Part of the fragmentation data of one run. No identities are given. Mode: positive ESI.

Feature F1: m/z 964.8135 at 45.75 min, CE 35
[668.2208,1000]
[792.6520,622]
[863.3764,467]

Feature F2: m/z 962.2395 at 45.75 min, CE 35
[251.0709,230]
[762.2332,998]
[923.4730,1000]

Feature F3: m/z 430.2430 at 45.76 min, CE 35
[132.9023,19]
[159.0683,127]
[216.1534,1000]
[240.8536,31]
[241.9900,30]
[271.0853,23]
[298.3007,20]
[339.3217,18]
[357.2259,15]
[383.1219,24]
[385.1798,16]
[393.8003,30]
[411.4151,155]
[414.4980,30]

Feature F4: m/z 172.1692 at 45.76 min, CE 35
[130.7707,1000]
[153.5616,138]
[154.1864,223]
[162.9217,57]

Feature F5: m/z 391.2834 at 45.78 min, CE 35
[148.8304,1000]
[149.9190,792]
[166.9909,533]
[167.9447,175]
[230.1907,96]
[261.7080,212]
[279.0789,193]
[280.0236,762]
[289.1168,140]
[329.3158,142]
[350.9150,210]
[363.9034,195]
[374.2817,199]
[375.1400,580]

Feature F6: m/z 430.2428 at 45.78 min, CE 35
[123.0068,34]
[158.9937,34]
[216.0920,1000]
[230.9812,18]
[242.0880,49]
[254.2103,31]
[255.2061,28]
[298.1812,105]
[327.4035,16]
[384.3464,37]
[393.4177,31]
[394.3186,25]
[411.3243,147]
[412.9272,109]

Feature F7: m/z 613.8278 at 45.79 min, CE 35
[206.8640,222]
[259.2252,126]
[267.0336,76]
[307.0280,257]
[309.0339,270]
[413.8986,155]
[455.4679,124]
[559.9407,365]
[567.9067,462]
[572.0614,841]
[591.7430,564]
[595.3117,1000]
[595.9377,382]

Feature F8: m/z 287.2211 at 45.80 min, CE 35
[122.9273,137]
[125.1510,77]
[148.9956,73]
[172.1849,115]
[175.1018,188]
[187.0017,72]
[193.1493,106]
[199.0743,71]
[222.8993,67]
[225.0467,203]
[227.1274,187]
[245.9260,455]
[259.2023,201]
[269.0374,1000]

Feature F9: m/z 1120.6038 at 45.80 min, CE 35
[778.3018,470]
[877.9144,567]
[989.9636,1000]
[1051.0532,220]

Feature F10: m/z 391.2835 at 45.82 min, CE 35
[148.8651,796]
[149.9267,390]
[167.0207,449]
[167.9860,362]
[207.1279,183]
[260.2946,399]
[261.2874,354]
[279.0733,402]
[279.9529,1000]
[306.0475,103]
[346.7324,128]
[371.0855,147]
[374.4321,408]
[375.2799,239]

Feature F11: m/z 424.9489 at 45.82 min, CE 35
[164.9062,449]
[235.9076,393]
[295.2776,450]
[307.1214,208]
[312.2454,337]
[315.0788,208]
[348.2039,230]
[378.8010,364]
[383.0490,238]
[388.6790,499]
[389.3807,226]
[395.6593,188]
[406.4167,628]
[407.2614,1000]

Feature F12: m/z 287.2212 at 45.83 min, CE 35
[155.1113,756]
[165.0218,430]
[197.0388,170]
[211.2098,598]
[240.0959,1000]
[242.1173,329]
[246.0397,551]
[251.2713,413]
[270.2776,283]

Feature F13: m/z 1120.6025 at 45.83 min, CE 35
[878.1095,329]
[904.4255,233]
[969.9857,694]
[1083.7573,756]
[1111.5624,1000]

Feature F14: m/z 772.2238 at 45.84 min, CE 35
[548.0751,105]
[568.1642,110]
[570.5860,186]
[641.2717,85]
[645.0739,78]
[686.4990,469]
[706.3403,206]
[707.9106,51]
[727.5831,344]
[749.3431,1000]
[750.0226,93]
[757.0652,270]
[762.9758,541]

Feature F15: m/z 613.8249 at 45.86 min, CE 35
[248.9675,379]
[305.3606,336]
[308.8894,161]
[310.3852,115]
[328.7263,312]
[371.6653,127]
[415.3556,322]
[455.2356,197]
[541.9387,240]
[567.1351,126]
[568.3818,208]
[596.0757,700]
[597.9970,1000]
[602.3990,559]

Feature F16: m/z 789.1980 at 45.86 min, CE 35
[578.9291,1000]
[771.3481,812]

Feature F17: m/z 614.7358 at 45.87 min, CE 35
[357.1603,442]
[491.5145,178]
[512.2839,218]
[515.8339,141]
[569.1203,724]
[578.8922,458]
[591.0735,603]
[596.9308,1000]
[604.5840,728]

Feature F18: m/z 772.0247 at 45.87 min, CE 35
[323.3420,85]
[349.8694,50]
[450.1935,34]
[635.9419,159]
[647.1629,61]
[716.5174,118]
[717.2365,248]
[726.3107,165]
[727.5552,1000]
[753.8278,218]
[754.5606,181]
[756.7492,183]
[763.2851,67]

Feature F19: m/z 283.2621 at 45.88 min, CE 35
[107.1441,79]
[121.1199,67]
[135.0596,123]
[139.1434,53]
[162.8349,128]
[165.0868,102]
[176.8876,67]
[209.1300,76]
[213.1414,77]
[221.2547,70]
[239.2315,66]
[241.2071,181]
[247.2153,379]
[265.1852,1000]

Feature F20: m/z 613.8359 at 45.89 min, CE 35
[309.2704,241]
[413.0814,355]
[455.0648,607]
[482.1968,333]
[482.8701,203]
[505.2360,290]
[517.1633,406]
[561.0970,323]
[575.0914,268]
[578.9223,518]
[584.0992,371]
[589.2111,316]
[595.0842,1000]
[595.6880,241]

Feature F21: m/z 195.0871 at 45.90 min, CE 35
[88.9153,79]
[106.9424,14]
[111.0306,35]
[112.8924,26]
[124.1402,11]
[133.0453,161]
[138.0123,1000]
[138.9411,47]
[149.0535,39]
[151.1234,94]
[153.1004,15]
[153.9434,136]
[173.9910,29]
[177.0479,194]

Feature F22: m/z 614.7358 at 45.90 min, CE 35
[310.3047,342]
[323.9651,469]
[403.4059,184]
[465.0927,742]
[466.2885,491]
[469.1188,376]
[473.6954,676]
[557.9483,334]
[571.8714,1000]
[574.5804,217]
[577.9459,161]
[586.8204,589]
[595.0927,987]
[596.8856,172]

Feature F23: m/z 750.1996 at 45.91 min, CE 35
[491.9149,1000]
[505.7282,696]
[575.6755,345]
[644.0252,358]
[654.0854,376]
[675.1460,309]
[704.0782,252]
[715.2952,146]
[732.1581,700]

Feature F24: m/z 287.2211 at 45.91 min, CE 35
[125.0703,61]
[174.9955,303]
[184.0551,61]
[193.0910,102]
[199.0528,63]
[223.1156,118]
[224.9940,224]
[227.1410,98]
[241.2960,144]
[243.0902,97]
[245.2019,142]
[246.0152,117]
[256.2670,76]
[269.0038,1000]

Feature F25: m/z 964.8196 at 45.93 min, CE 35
[550.1280,33]
[639.7402,19]
[670.9026,24]
[793.5330,66]
[867.4953,34]
[908.9907,342]
[920.8804,50]
[945.5634,1000]
[946.2713,102]

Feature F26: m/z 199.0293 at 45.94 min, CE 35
[72.9051,64]
[81.0354,73]
[83.0325,192]
[93.0513,119]
[94.9673,123]
[98.1003,66]
[100.0085,97]
[110.8723,73]
[121.0653,83]
[121.9574,62]
[139.0283,76]
[157.8952,1000]
[162.8704,86]
[181.1704,450]

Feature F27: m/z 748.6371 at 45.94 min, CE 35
[446.7797,181]
[539.1892,908]
[557.2249,1000]
[701.9518,639]
[706.7936,241]
[731.2806,242]

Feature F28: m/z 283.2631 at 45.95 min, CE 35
[93.0360,48]
[133.0618,190]
[134.9194,77]
[143.1591,72]
[149.0015,37]
[151.1086,70]
[176.9934,49]
[205.1452,42]
[213.0807,66]
[239.0945,64]
[241.2112,101]
[241.9484,47]
[247.1899,240]
[265.2253,1000]

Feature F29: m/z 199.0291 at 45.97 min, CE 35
[68.9557,89]
[81.0357,81]
[82.9766,184]
[85.9889,55]
[96.9913,105]
[107.0460,78]
[110.9051,86]
[114.1053,84]
[121.0424,54]
[121.9771,47]
[138.9598,68]
[152.9252,45]
[157.9359,1000]
[181.1319,341]

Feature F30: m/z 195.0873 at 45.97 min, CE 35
[88.9816,118]
[109.8905,31]
[132.9586,108]
[136.9139,19]
[137.9584,1000]
[149.0688,12]
[151.0291,46]
[152.9720,17]
[154.0132,89]
[158.8874,19]
[166.9872,24]
[177.0020,195]
[180.1725,17]

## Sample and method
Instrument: LTQ-FT (Thermo Fisher Scientific)
Run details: blank injection
Dataset: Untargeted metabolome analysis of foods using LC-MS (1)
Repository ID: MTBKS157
